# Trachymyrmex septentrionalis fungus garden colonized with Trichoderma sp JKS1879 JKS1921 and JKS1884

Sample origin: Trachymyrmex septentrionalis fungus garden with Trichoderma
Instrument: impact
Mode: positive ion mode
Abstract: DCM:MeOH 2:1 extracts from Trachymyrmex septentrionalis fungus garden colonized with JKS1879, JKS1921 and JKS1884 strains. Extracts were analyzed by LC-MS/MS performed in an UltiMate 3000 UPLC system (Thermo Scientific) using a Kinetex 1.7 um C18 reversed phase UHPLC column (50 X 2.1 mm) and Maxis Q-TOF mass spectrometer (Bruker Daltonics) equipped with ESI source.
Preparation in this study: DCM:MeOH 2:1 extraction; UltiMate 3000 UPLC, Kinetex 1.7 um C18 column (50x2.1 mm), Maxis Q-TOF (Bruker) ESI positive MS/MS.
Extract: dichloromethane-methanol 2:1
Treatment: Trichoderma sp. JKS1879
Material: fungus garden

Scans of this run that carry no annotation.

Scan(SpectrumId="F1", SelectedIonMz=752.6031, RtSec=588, data=[(144.1061, 3), (236.1507, 13), (377.3191, 4), (378.3279, 6), (456.3742, 4), (474.3772, 44), (475.3799, 12), (478.3523, 4), (479.3546, 3), (496.3629, 17), (497.3624, 4), (734.5941, 100), (735.5983, 54), (736.5974, 13), (737.6094, 3), (750.6022, 5), (752.6103, 4)])

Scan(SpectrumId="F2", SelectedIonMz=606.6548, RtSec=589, data=[(111.1271, 3), (193.0836, 2), (197.1335, 2), (209.1038, 2), (209.1181, 4), (210.1203, 2), (211.1004, 2), (247.1533, 2), (251.2023, 2), (267.2653, 7), (268.2706, 3), (284.3344, 6), (295.2998, 4), (296.3286, 10), (298.3478, 4), (300.3262, 3), (323.3331, 10), (326.3718, 3), (339.3872, 2), (340.3923, 4), (351.2421, 2), (352.2227, 2), (352.3938, 8), (353.3976, 2), (590.6423, 4), (591.6528, 3), (604.3889, 2), (604.6573, 4), (606.6562, 100)])

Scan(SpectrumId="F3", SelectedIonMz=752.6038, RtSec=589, data=[(144.1027, 3), (162.1167, 3), (236.1500, 16), (377.3179, 10), (378.3233, 5), (456.3648, 6), (474.3777, 45), (475.3810, 16), (478.3533, 5), (496.3644, 16), (497.3669, 6), (734.5927, 100), (735.5948, 48), (736.5956, 12), (750.5848, 5)])

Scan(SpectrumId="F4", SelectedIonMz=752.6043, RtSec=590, data=[(236.1505, 23), (377.3209, 14), (378.3202, 4), (456.3697, 6), (474.3766, 56), (475.3824, 18), (476.3806, 4), (478.3500, 8), (496.3618, 23), (497.3677, 10), (734.5920, 100), (735.5949, 45), (736.6019, 14), (750.5952, 7)])

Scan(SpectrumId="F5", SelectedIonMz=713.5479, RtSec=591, data=[(123.1174, 3), (236.1496, 8), (239.0570, 3), (241.0715, 4), (433.3074, 100), (434.3087, 38), (435.3033, 4), (435.3271, 5), (455.3451, 4), (472.3640, 5), (473.3551, 5), (474.3780, 27), (475.3840, 11), (476.3737, 3), (710.5907, 34), (711.5956, 20), (713.5459, 46)])

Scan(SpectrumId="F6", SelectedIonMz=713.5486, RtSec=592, data=[(236.1513, 12), (241.0713, 5), (433.3061, 100), (434.3086, 31), (435.3138, 8), (472.3638, 10), (474.3781, 19), (475.3777, 11), (695.5580, 3), (710.5901, 19), (711.5902, 10), (713.5480, 31)])

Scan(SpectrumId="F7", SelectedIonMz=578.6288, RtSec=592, data=[(97.1077, 3), (133.0905, 3), (159.0849, 3), (184.2027, 2), (242.2858, 2), (248.2170, 3), (267.2737, 4), (268.2922, 2), (269.2909, 2), (270.3145, 7), (271.3130, 2), (284.3300, 6), (296.3354, 7), (297.3386, 3), (298.3102, 3), (300.3231, 12), (310.3603, 2), (312.3685, 3), (324.3653, 9), (325.3649, 3), (326.3768, 3), (327.3876, 3), (328.3462, 5), (338.3589, 3), (340.3919, 4), (352.3985, 3), (427.1116, 2), (559.4022, 2), (562.6099, 7), (576.6413, 9), (578.6228, 100)])

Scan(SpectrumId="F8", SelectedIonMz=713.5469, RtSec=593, data=[(236.1519, 9), (237.1521, 4), (433.3054, 100), (434.3094, 27), (435.3196, 4), (454.3343, 3), (456.3660, 3), (472.3614, 7), (473.3613, 5), (474.3745, 12), (475.3732, 3), (710.5918, 27), (711.5954, 14), (711.6444, 4), (713.5521, 36)])

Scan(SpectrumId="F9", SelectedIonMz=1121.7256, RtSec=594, data=[(127.1174, 6), (187.1315, 17), (212.1673, 11), (269.1916, 12), (270.1940, 8), (312.2374, 6), (337.2338, 6), (340.2568, 10), (355.2410, 8), (368.2536, 34), (369.2466, 8), (453.3034, 100), (454.3101, 37), (467.3216, 6), (468.3231, 6), (510.3212, 9), (522.3323, 5), (540.3156, 15), (567.3590, 19), (568.3560, 7), (666.3597, 6), (666.4221, 52), (667.4256, 18), (668.4296, 6), (680.4308, 7), (751.4698, 97), (752.4728, 35), (753.4728, 15), (765.4706, 6), (767.5119, 5), (773.4379, 7), (808.4979, 9), (809.4944, 7), (921.5637, 10), (922.5746, 10), (1121.7107, 40)])

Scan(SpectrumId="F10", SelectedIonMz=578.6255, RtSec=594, data=[(95.0807, 2), (101.0773, 2), (115.0815, 2), (127.1534, 4), (128.0785, 2), (239.2207, 2), (268.2903, 4), (271.3251, 2), (272.2985, 2), (282.3218, 5), (284.3233, 2), (295.2957, 3), (296.2928, 4), (296.3351, 9), (300.3216, 12), (301.2009, 4), (301.3329, 3), (302.2107, 2), (310.3176, 3), (323.1847, 4), (324.3642, 3), (325.3699, 2), (338.3775, 2), (343.3983, 2), (352.3929, 3), (354.3325, 2), (381.4273, 2), (382.4046, 2), (558.5988, 2), (562.6224, 4), (576.6364, 6), (578.6273, 100)])

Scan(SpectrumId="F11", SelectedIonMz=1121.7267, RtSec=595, data=[(169.1247, 10), (170.1161, 7), (187.1395, 12), (247.1562, 5), (270.2195, 9), (340.2551, 6), (368.2535, 39), (369.2541, 12), (440.2457, 6), (453.3039, 100), (454.3096, 15), (467.3150, 17), (468.3174, 12), (510.3247, 10), (511.3140, 6), (540.3105, 22), (567.3423, 22), (569.3621, 8), (666.4188, 46), (667.4147, 20), (668.4266, 10), (668.4708, 6), (680.4152, 9), (682.4569, 8), (751.3771, 6), (751.4728, 97), (752.4737, 58), (753.4790, 22), (765.4875, 10), (766.4854, 7), (808.4286, 6), (808.4875, 8), (921.5718, 12), (922.5957, 7), (923.5718, 6), (1121.7169, 41)])

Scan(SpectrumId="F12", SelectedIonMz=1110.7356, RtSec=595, data=[(169.1236, 8), (187.1374, 6), (212.1657, 6), (242.1482, 9), (269.1851, 4), (340.2622, 11), (355.2457, 4), (368.2106, 4), (368.2523, 41), (369.2552, 6), (373.2568, 5), (384.2330, 4), (453.3057, 100), (454.3073, 21), (455.3096, 6), (475.2863, 5), (510.3271, 13), (511.3370, 4), (522.3245, 4), (540.3043, 4), (567.3482, 26), (568.3626, 10), (666.4171, 34), (667.4156, 14), (668.4346, 4), (688.4020, 4), (751.4746, 68), (752.4739, 38), (753.4735, 10), (754.4901, 5), (773.4577, 8), (808.4971, 8), (809.5045, 5), (893.6077, 4), (921.5790, 9), (922.5793, 8)])

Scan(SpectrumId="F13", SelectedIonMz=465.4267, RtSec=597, data=[(155.1122, 2), (183.1794, 3), (239.2430, 2), (252.2701, 2), (300.3222, 2), (323.3280, 2), (338.3798, 5), (339.3849, 2), (463.5173, 2), (465.4269, 100)])

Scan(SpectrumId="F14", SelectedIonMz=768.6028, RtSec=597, data=[(144.1077, 8), (147.1212, 9), (157.1047, 8), (170.1052, 7), (215.1435, 13), (236.1505, 82), (237.1541, 9), (249.1657, 15), (251.1754, 12), (267.1815, 9), (332.1704, 11), (363.2975, 8), (375.3015, 74), (376.3076, 24), (402.2461, 21), (456.3681, 21), (457.3626, 10), (474.3786, 100), (475.3818, 31), (476.3888, 8), (494.3460, 9), (496.3673, 9), (512.3585, 25), (628.4705, 10), (640.4794, 83), (641.4825, 33), (680.5134, 7), (732.5755, 14), (734.5901, 41), (735.5958, 27), (736.6019, 11), (737.6226, 8), (750.5938, 37), (751.5885, 26), (752.6091, 13), (768.5999, 13)])

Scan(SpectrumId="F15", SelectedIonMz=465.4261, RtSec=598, data=[(109.1067, 1), (183.1844, 1), (187.1081, 1), (226.2230, 1), (239.2363, 1), (279.1583, 1), (284.3381, 1), (340.3909, 1), (407.0895, 1), (429.3620, 1), (451.8777, 1), (465.4268, 100)])

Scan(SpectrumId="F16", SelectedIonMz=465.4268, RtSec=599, data=[(147.0097, 1), (186.1148, 1), (199.1727, 1), (228.2784, 1), (236.1295, 1), (242.2851, 1), (256.2373, 1), (263.0822, 1), (312.3654, 1), (324.3635, 1), (356.3956, 2), (422.2043, 1), (465.4260, 100)])

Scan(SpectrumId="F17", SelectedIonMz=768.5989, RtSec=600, data=[(109.1000, 6), (171.1122, 5), (177.1308, 6), (229.1515, 5), (236.1503, 50), (237.1579, 5), (267.1743, 10), (363.2905, 6), (375.3027, 22), (376.3137, 11), (377.3160, 7), (402.2348, 10), (456.3660, 14), (474.3774, 100), (475.3835, 31), (476.3894, 9), (494.3517, 9), (496.3658, 11), (512.3543, 29), (513.3511, 5), (513.4052, 6), (514.3768, 6), (628.4744, 11), (640.4760, 72), (641.3579, 5), (641.4782, 29), (642.4889, 7), (680.5148, 8), (734.5937, 58), (735.5931, 30), (736.6068, 14), (737.6117, 7), (750.5842, 57), (751.5957, 35), (752.5945, 14), (753.6055, 6)])

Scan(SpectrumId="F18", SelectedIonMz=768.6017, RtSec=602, data=[(124.0938, 16), (144.1062, 22), (157.1011, 6), (184.0716, 8), (195.0072, 6), (218.1347, 6), (236.1494, 60), (237.1507, 8), (260.1460, 9), (274.1694, 7), (350.1965, 6), (363.2964, 6), (372.2266, 7), (375.3040, 10), (384.2453, 10), (402.2532, 10), (456.3682, 16), (474.3787, 100), (475.3807, 35), (478.3386, 8), (496.3672, 10), (512.3480, 26), (513.3801, 8), (629.4738, 10), (640.4758, 70), (641.4901, 32), (642.4944, 11), (732.5731, 18), (734.5987, 70), (735.5980, 19), (736.5995, 16), (750.5950, 59), (751.6018, 33), (752.6253, 11), (753.6306, 9), (768.6045, 13)])

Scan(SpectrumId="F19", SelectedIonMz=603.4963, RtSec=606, data=[(136.0411, 2), (223.2267, 1), (267.2652, 2), (269.2652, 1), (298.3358, 2), (324.3295, 1), (328.3596, 2), (356.3866, 1), (435.3136, 1), (601.4923, 1), (603.4957, 100)])

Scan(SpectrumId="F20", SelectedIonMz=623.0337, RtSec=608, data=[(232.9211, 4), (267.9431, 4), (269.9420, 3), (274.9255, 4), (282.3102, 5), (285.9566, 3), (288.9230, 4), (289.9465, 5), (290.9226, 4), (300.3231, 9), (301.3270, 3), (331.9619, 6), (336.9529, 4), (340.3967, 6), (351.9620, 9), (353.9594, 4), (393.9699, 21), (395.9589, 7), (413.9749, 17), (415.9725, 9), (416.9522, 4), (455.9859, 20), (456.9837, 4), (457.9722, 4), (475.9893, 11), (477.9867, 18), (538.0089, 4), (539.9326, 4), (540.0052, 74), (541.0083, 8), (558.0159, 23), (620.6038, 5), (620.6479, 8), (620.7037, 100), (621.4194, 5), (623.0311, 50)])

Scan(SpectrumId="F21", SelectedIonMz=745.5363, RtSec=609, data=[(247.1286, 5), (317.2085, 5), (335.2185, 13), (336.2182, 3), (433.3059, 100), (434.3089, 30), (435.3107, 7), (492.3221, 10), (493.3267, 4), (505.3289, 6), (657.4485, 31), (658.4502, 20), (659.4652, 3), (727.5272, 4), (728.5359, 3), (745.5374, 9)])

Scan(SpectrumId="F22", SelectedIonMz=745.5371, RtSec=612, data=[(199.1127, 3), (273.1579, 3), (307.1671, 5), (317.2115, 5), (335.2185, 10), (367.1907, 5), (367.2195, 3), (377.3175, 5), (389.2452, 4), (433.2559, 4), (433.3053, 100), (434.3092, 27), (435.3185, 5), (449.2590, 4), (451.3221, 4), (487.3066, 4), (491.3094, 11), (492.3177, 20), (493.3189, 12), (505.3313, 15), (506.3371, 6), (519.3450, 8), (523.3372, 5), (524.3228, 4), (561.3951, 5), (562.3981, 3), (576.4027, 4), (615.4392, 8), (616.4466, 43), (617.4466, 20), (633.4388, 3), (657.4558, 13), (658.4485, 6), (727.5261, 3), (728.5385, 4), (745.5403, 15)])

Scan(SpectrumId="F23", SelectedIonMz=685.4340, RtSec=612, data=[(685.4356, 100)])

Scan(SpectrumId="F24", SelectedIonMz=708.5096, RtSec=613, data=[(439.2008, 19), (440.2025, 5), (495.2633, 96), (496.2676, 31), (497.2689, 6), (551.3265, 100), (552.3298, 36), (553.3324, 7), (607.3892, 81), (608.3918, 35), (609.3959, 7), (663.4514, 44), (664.4554, 22), (665.4576, 5)])

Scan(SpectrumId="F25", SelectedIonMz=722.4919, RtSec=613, data=[(439.2010, 19), (440.2092, 4), (495.2625, 92), (496.2666, 28), (497.2668, 5), (551.3250, 89), (552.3276, 30), (553.3377, 6), (607.3892, 66), (608.3929, 30), (609.3963, 6), (663.4504, 29), (664.4514, 15), (665.4627, 4), (685.4335, 100), (686.4354, 6)])

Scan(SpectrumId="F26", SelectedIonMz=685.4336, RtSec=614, data=[(685.4333, 100)])

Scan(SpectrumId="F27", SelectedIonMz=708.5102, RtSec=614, data=[(439.2022, 18), (440.2015, 5), (495.2638, 89), (496.2665, 30), (497.2729, 8), (551.3246, 100), (552.3284, 37), (553.3328, 7), (607.3889, 82), (608.3904, 36), (609.3967, 8), (663.4540, 52), (664.4547, 19), (665.4542, 3)])

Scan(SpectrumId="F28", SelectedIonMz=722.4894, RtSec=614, data=[(439.2007, 16), (440.1993, 4), (495.2648, 94), (496.2683, 28), (497.2696, 6), (551.3263, 100), (552.3279, 36), (553.3323, 7), (607.3900, 66), (608.3913, 33), (609.3939, 8), (663.4506, 32), (664.4550, 15), (665.4646, 4), (685.4346, 91), (686.4382, 8)])

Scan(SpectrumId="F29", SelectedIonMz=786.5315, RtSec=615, data=[(122.0988, 4), (123.0954, 11), (124.0903, 100), (125.0877, 14), (184.0767, 7), (439.2037, 4), (495.2656, 22), (496.2694, 9), (551.3268, 25), (552.3284, 6), (607.3855, 21), (608.3940, 14), (663.4540, 8), (664.4531, 8)])

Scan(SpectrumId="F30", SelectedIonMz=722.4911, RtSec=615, data=[(439.2009, 18), (440.2066, 3), (495.2643, 78), (496.2656, 26), (551.3262, 71), (552.3306, 23), (553.3323, 5), (607.3882, 56), (608.3933, 21), (609.3942, 5), (663.4528, 29), (664.4566, 11), (665.4601, 4), (685.4344, 100), (686.4402, 5)])

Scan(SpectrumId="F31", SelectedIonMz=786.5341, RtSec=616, data=[(122.1022, 4), (123.0967, 6), (124.0903, 100), (125.0865, 15), (184.0754, 10), (495.2626, 10), (551.3239, 11), (607.3926, 10), (608.3869, 5), (663.4392, 4)])

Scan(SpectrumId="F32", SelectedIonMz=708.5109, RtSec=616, data=[(439.2015, 20), (440.2066, 5), (495.2646, 93), (496.2686, 27), (497.2700, 5), (551.3267, 100), (552.3304, 34), (553.3340, 6), (607.3895, 73), (608.3928, 28), (609.3973, 7), (663.4525, 44), (664.4556, 19), (665.4586, 5)])

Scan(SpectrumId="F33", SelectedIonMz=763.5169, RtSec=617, data=[(98.0783, 6), (100.1160, 6), (101.0764, 89), (102.0761, 6), (102.1329, 100), (103.1384, 9), (109.1065, 5), (161.1391, 5), (236.1535, 6), (243.2066, 3), (480.3610, 5), (761.6168, 3)])

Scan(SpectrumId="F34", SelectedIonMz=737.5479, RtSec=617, data=[(144.1052, 4), (236.1504, 42), (237.1568, 6), (456.3693, 13), (457.3680, 5), (474.3178, 3), (474.3763, 100), (475.3816, 31), (476.3822, 6), (480.3648, 8), (481.3672, 6), (498.3763, 35), (499.3826, 12)])

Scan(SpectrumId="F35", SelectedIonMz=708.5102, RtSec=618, data=[(439.2014, 17), (440.2065, 5), (495.2643, 97), (496.2687, 28), (497.2710, 5), (551.3274, 100), (552.3312, 32), (553.3323, 7), (607.3896, 73), (608.3937, 30), (609.3975, 6), (663.4509, 42), (664.4546, 17), (665.4606, 4)])

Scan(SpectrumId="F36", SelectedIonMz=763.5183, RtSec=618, data=[(97.0824, 6), (101.0762, 100), (102.0800, 6), (102.1328, 89), (103.1367, 6), (104.1400, 3), (171.1224, 3), (184.0744, 6), (213.1620, 3), (236.1523, 9), (277.2231, 4), (480.3588, 4), (498.3828, 10), (500.4000, 7), (551.3194, 8), (607.3898, 4), (663.4587, 3)])

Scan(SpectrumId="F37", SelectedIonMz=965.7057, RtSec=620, data=[(207.1000, 16), (335.2155, 22), (405.2152, 10), (469.2487, 14), (503.3660, 13), (525.3586, 26), (526.3746, 10), (557.3481, 12), (581.3770, 12), (584.3636, 16), (585.3586, 11), (597.3729, 10), (653.4750, 19), (654.4982, 14), (667.4420, 15), (668.4565, 13), (669.4764, 20), (670.4233, 11), (685.4682, 52), (697.4633, 33), (707.4784, 11), (708.4900, 18), (725.4974, 53), (726.5097, 30), (737.5152, 13), (749.4958, 95), (750.4953, 44), (751.4974, 19), (765.4948, 11), (819.5764, 64), (820.5844, 24), (821.5842, 10), (837.5861, 100), (838.5881, 51), (877.6126, 37), (965.6968, 19)])

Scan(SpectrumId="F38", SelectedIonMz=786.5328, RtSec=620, data=[(109.1047, 11), (121.1031, 3), (123.0947, 6), (124.0903, 100), (125.0881, 24), (184.0745, 32), (189.1161, 4), (229.1447, 3), (259.2024, 7), (457.3240, 3), (488.3886, 4), (495.2669, 13), (551.3109, 5), (551.3359, 6), (552.3391, 5), (607.3835, 12), (608.3571, 5), (608.3892, 7), (663.4514, 11), (694.5444, 4), (720.6353, 5), (721.6535, 4), (767.5896, 5)])

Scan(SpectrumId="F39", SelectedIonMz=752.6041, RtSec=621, data=[(109.1068, 3), (117.0733, 4), (144.1029, 8), (162.1244, 3), (173.0818, 3), (200.1238, 3), (213.1131, 3), (236.1517, 14), (237.1523, 5), (261.2185, 5), (307.3003, 3), (369.2991, 3), (377.3172, 9), (378.3289, 4), (395.3168, 5), (456.3612, 8), (474.3728, 54), (475.3822, 19), (478.3593, 4), (479.3579, 3), (496.3660, 16), (497.3426, 4), (512.3616, 5), (663.4519, 3), (667.4041, 3), (685.4245, 4), (709.5051, 5), (710.5358, 3), (734.4941, 6), (734.5883, 100), (735.5958, 63), (736.6085, 11), (737.6014, 4), (750.5920, 29)])

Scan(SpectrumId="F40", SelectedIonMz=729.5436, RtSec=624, data=[(340.2826, 4), (433.3068, 100), (434.3096, 28), (435.3090, 4), (451.3174, 3), (685.4348, 75), (686.4396, 52), (687.4429, 19), (688.4313, 3), (727.5355, 4), (729.5414, 26)])
